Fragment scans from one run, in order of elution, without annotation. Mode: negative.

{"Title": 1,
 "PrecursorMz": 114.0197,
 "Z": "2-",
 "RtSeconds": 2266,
 "mz_array": [51.474,52.018,52.453,56.379,64.886,66.751,70.914,72.009,72.993,79.900,82.302,86.025,89.694,94.010,96.009,98.042,114.020,125.323,126.064,129.725,132.905],
 "intensity_array": [0.04,0.05,0.04,0.04,0.04,0.04,0.06,0.20,0.26,0.04,0.04,0.05,0.05,0.05,1.00,0.04,0.43,0.05,0.04,0.05,0.05]}

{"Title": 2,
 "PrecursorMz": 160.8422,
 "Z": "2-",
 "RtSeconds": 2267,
 "mz_array": [160.842,160.893,160.914],
 "intensity_array": [1.00,0.03,0.01]}

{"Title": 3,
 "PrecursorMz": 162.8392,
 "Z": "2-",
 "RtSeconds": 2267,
 "mz_array": [91.634,119.050,162.839],
 "intensity_array": [0.01,0.02,1.00]}

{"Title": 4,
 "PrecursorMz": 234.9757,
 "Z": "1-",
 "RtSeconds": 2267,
 "mz_array": [59.013,131.973,175.963],
 "intensity_array": [1.00,0.10,0.07]}

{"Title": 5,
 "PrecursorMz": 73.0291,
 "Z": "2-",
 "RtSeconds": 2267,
 "mz_array": [52.847,55.654,58.953,70.945,73.029,74.806,84.509,89.717],
 "intensity_array": [0.01,0.01,0.01,0.01,1.00,0.01,0.01,0.01]}

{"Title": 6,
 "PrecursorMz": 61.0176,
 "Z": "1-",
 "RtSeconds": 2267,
 "mz_array": [60.988,60.993,61.018],
 "intensity_array": [0.08,0.04,1.00]}

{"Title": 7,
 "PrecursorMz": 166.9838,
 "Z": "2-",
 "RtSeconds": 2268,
 "mz_array": [138.953,148.973,166.984,184.994],
 "intensity_array": [0.06,0.89,1.00,0.04]}

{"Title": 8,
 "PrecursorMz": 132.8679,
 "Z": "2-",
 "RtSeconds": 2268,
 "mz_array": [71.013,72.993,89.024,115.004,132.868],
 "intensity_array": [0.49,0.12,0.08,1.00,0.75]}

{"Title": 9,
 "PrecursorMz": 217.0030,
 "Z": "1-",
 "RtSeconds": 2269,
 "mz_array": [59.013,174.993,217.003],
 "intensity_array": [1.00,0.41,0.08]}

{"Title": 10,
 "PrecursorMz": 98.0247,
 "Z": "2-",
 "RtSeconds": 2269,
 "mz_array": [66.981,67.940,70.647,74.916,82.634,89.398,98.025,103.165,104.710],
 "intensity_array": [0.01,0.01,0.01,0.01,0.01,0.01,1.00,0.01,0.01]}

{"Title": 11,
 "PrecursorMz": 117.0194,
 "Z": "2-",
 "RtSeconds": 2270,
 "mz_array": [59.013,73.029,99.009,117.019],
 "intensity_array": [0.03,1.00,0.09,0.24]}

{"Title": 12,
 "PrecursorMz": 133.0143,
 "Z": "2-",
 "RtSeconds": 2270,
 "mz_array": [59.013,71.013,72.993,89.024,115.004,133.014],
 "intensity_array": [0.04,0.38,0.09,0.07,1.00,0.39]}

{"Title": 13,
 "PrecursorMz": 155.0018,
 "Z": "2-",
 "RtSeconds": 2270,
 "mz_array": [55.318,57.439,61.293,65.962,68.653,72.993,73.920,75.624,78.959,85.038,97.741,111.045,125.335,142.465],
 "intensity_array": [0.60,0.59,0.77,0.65,0.67,0.97,0.67,0.73,0.88,0.75,0.70,1.00,0.74,0.97]}

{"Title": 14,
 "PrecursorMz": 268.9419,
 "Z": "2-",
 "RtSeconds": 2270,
 "mz_array": [76.005,129.850,151.553,162.926,164.931,166.911,172.029,182.909,182.942,184.921,208.921,219.706,226.932,249.680,263.203,272.965],
 "intensity_array": [0.02,0.02,0.02,0.02,0.38,1.00,0.02,0.02,0.08,0.30,0.57,0.02,0.77,0.02,0.02,0.02]}

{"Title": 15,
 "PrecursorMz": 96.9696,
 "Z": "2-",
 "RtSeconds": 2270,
 "mz_array": [78.959,96.970],
 "intensity_array": [1.00,0.20]}

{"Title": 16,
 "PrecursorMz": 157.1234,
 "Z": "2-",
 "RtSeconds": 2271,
 "mz_array": [50.150,50.275,54.713,57.034,58.084,59.013,61.107,65.678,66.230,66.276,73.977,75.008,84.655,93.542,95.651,96.041,96.578,97.066,113.061,113.097,117.122,120.171,131.411,132.059,132.064,139.076,157.123,172.409],
 "intensity_array": [0.01,0.02,0.02,0.01,0.01,0.03,0.01,0.02,0.01,0.01,0.02,0.03,0.02,0.02,0.02,0.01,0.02,0.08,0.02,0.09,0.02,0.02,0.02,0.02,0.02,0.09,1.00,0.02]}

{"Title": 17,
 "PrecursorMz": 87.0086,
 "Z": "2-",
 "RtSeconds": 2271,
 "mz_array": [50.688,52.313,52.348,56.208,57.918,63.958,66.675,70.342,76.051,87.006,87.009,97.204],
 "intensity_array": [0.12,0.12,0.12,0.12,0.14,0.12,0.15,0.14,0.14,0.16,1.00,0.14]}

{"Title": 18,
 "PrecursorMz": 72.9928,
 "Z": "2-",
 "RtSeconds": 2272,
 "mz_array": [50.564,53.527,54.246,59.475,59.967,62.343,64.728,65.789,66.343,70.921,72.993,80.801,87.903],
 "intensity_array": [0.01,0.01,0.01,0.01,0.01,0.01,0.01,0.01,0.01,0.01,1.00,0.01,0.01]}

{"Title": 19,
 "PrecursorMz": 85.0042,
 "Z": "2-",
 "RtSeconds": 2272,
 "mz_array": [57.364,57.993,73.934,80.334,85.004,97.903],
 "intensity_array": [0.01,0.09,0.02,0.02,1.00,0.02]}

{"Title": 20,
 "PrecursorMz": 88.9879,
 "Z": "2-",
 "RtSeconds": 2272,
 "mz_array": [50.071,51.383,55.787,57.426,57.457,59.013,60.993,67.206,69.206,75.708,76.400,88.988,91.634,95.156,98.246,102.980,102.983,109.970],
 "intensity_array": [0.04,0.04,0.04,0.05,0.04,1.00,0.48,0.05,0.04,0.06,0.04,0.36,0.05,0.05,0.05,0.05,0.06,0.05]}

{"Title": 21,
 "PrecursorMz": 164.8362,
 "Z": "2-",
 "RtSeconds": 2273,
 "mz_array": [51.643,59.525,65.489,65.764,70.794,77.532,91.634,100.541,113.543,128.039,137.024,139.458,146.523,164.836,182.104],
 "intensity_array": [0.01,0.01,0.01,0.01,0.01,0.01,0.01,0.01,0.01,0.01,0.01,0.01,0.01,1.00,0.01]}

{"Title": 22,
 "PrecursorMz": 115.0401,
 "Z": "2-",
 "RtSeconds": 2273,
 "mz_array": [54.225,56.239,56.456,57.990,59.013,62.011,66.878,67.463,71.013,71.050,73.040,89.032,91.632,91.634,96.379,97.013,97.030,110.069,115.040,121.876,132.053],
 "intensity_array": [0.03,0.04,0.03,0.03,0.25,0.03,0.03,0.03,0.22,1.00,0.06,0.03,0.05,0.05,0.03,0.03,0.09,0.03,0.68,0.03,0.04]}

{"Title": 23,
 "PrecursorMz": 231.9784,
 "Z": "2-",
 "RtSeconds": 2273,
 "mz_array": [59.013,187.989],
 "intensity_array": [1.00,0.06]}

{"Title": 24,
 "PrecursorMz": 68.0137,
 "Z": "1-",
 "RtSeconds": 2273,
 "mz_array": [50.003,65.998,68.014],
 "intensity_array": [0.57,0.02,1.00]}

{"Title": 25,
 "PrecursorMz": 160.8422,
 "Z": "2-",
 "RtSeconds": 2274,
 "mz_array": [160.842,160.893,160.914],
 "intensity_array": [1.00,0.02,0.01]}

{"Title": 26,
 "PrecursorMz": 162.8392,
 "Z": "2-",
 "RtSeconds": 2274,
 "mz_array": [91.634,119.050,162.839],
 "intensity_array": [0.01,0.02,1.00]}

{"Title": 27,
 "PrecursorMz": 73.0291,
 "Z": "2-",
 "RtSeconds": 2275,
 "mz_array": [52.205,53.445,53.885,55.031,58.230,59.293,65.043,73.029,76.000,77.408,81.305],
 "intensity_array": [0.01,0.01,0.01,0.01,0.01,0.01,0.01,1.00,0.01,0.01,0.01]}

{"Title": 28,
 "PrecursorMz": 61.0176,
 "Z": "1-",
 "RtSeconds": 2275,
 "mz_array": [60.988,60.993,61.018],
 "intensity_array": [0.07,0.04,1.00]}

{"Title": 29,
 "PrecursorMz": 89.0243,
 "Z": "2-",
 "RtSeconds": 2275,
 "mz_array": [59.013,60.993,66.662,87.160,89.024,99.224],
 "intensity_array": [0.57,0.34,0.03,0.03,1.00,0.04]}

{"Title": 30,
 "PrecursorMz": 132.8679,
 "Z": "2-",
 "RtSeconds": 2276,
 "mz_array": [59.013,71.013,72.993,89.024,115.004,132.868],
 "intensity_array": [0.04,0.41,0.10,0.09,1.00,0.70]}

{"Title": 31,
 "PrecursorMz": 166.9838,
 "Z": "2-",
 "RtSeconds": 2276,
 "mz_array": [138.953,148.973,166.984,184.994],
 "intensity_array": [0.08,0.81,1.00,0.06]}

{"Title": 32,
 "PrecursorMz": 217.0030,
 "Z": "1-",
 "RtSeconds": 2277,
 "mz_array": [59.013,174.993,217.003],
 "intensity_array": [1.00,0.41,0.08]}

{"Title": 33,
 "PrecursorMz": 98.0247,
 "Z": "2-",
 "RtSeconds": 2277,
 "mz_array": [50.024,63.049,70.402,79.802,81.765,91.632,98.025,110.531],
 "intensity_array": [0.01,0.01,0.01,0.01,0.01,0.01,1.00,0.01]}

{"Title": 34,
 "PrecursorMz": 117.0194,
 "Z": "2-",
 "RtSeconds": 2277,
 "mz_array": [59.013,73.029,99.009,117.019],
 "intensity_array": [0.03,1.00,0.10,0.29]}

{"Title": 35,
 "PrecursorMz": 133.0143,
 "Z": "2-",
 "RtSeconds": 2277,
 "mz_array": [71.013,72.993,89.024,115.004,133.014],
 "intensity_array": [0.49,0.12,0.07,1.00,0.50]}

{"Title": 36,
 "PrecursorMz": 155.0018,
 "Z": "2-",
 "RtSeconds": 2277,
 "mz_array": [52.281,53.477,60.083,67.421,67.917,71.177,71.515,75.503,77.564,78.959,92.407,102.815,104.331,119.504,120.048,120.534,120.806,126.125,136.928,139.892,140.819,141.955],
 "intensity_array": [0.60,0.59,0.64,0.68,0.80,0.74,0.76,0.68,0.84,0.82,0.81,1.00,0.70,0.77,0.87,0.82,0.88,0.83,0.83,0.86,0.87,0.89]}

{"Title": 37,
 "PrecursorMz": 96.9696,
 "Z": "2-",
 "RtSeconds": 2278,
 "mz_array": [78.959,96.970],
 "intensity_array": [1.00,0.20]}

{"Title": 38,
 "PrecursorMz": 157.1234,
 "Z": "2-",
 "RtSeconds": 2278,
 "mz_array": [51.134,51.565,56.223,59.013,66.742,69.034,74.632,75.008,75.545,85.030,86.665,87.206,88.587,96.981,97.066,109.847,112.987,113.061,113.097,114.989,117.743,118.363,121.927,128.823,139.077,157.124,170.265],
 "intensity_array": [0.01,0.01,0.02,0.04,0.01,0.02,0.01,0.07,0.01,0.01,0.01,0.02,0.02,0.02,0.07,0.02,0.02,0.03,0.07,0.02,0.01,0.02,0.02,0.02,0.07,1.00,0.02]}

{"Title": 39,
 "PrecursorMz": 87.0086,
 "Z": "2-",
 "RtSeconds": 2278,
 "mz_array": [55.416,55.597,65.388,66.838,68.826,69.344,69.674,69.898,76.479,77.188,77.473,80.229,87.009,90.157,95.862,100.298],
 "intensity_array": [0.10,0.10,0.10,0.11,0.10,0.11,0.09,0.10,0.11,0.10,0.09,0.12,1.00,0.11,0.10,0.11]}

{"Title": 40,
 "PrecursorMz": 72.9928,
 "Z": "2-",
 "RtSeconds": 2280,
 "mz_array": [52.662,54.844,57.941,59.563,65.535,72.993,76.873,79.630,79.931],
 "intensity_array": [0.01,0.01,0.01,0.01,0.01,1.00,0.01,0.01,0.01]}

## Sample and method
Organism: Mus musculus
MS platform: Thermo Exactive Plus Orbitrap
Sample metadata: method: HILIC, negative mode; genotype: wild type; treatment: cystine starvation; material: bone marrow-derived macrophages; time: 9 h; chromatography: HILIC; XBridge BEH Amide (150 x 2.1mm, 2.5um)
Project: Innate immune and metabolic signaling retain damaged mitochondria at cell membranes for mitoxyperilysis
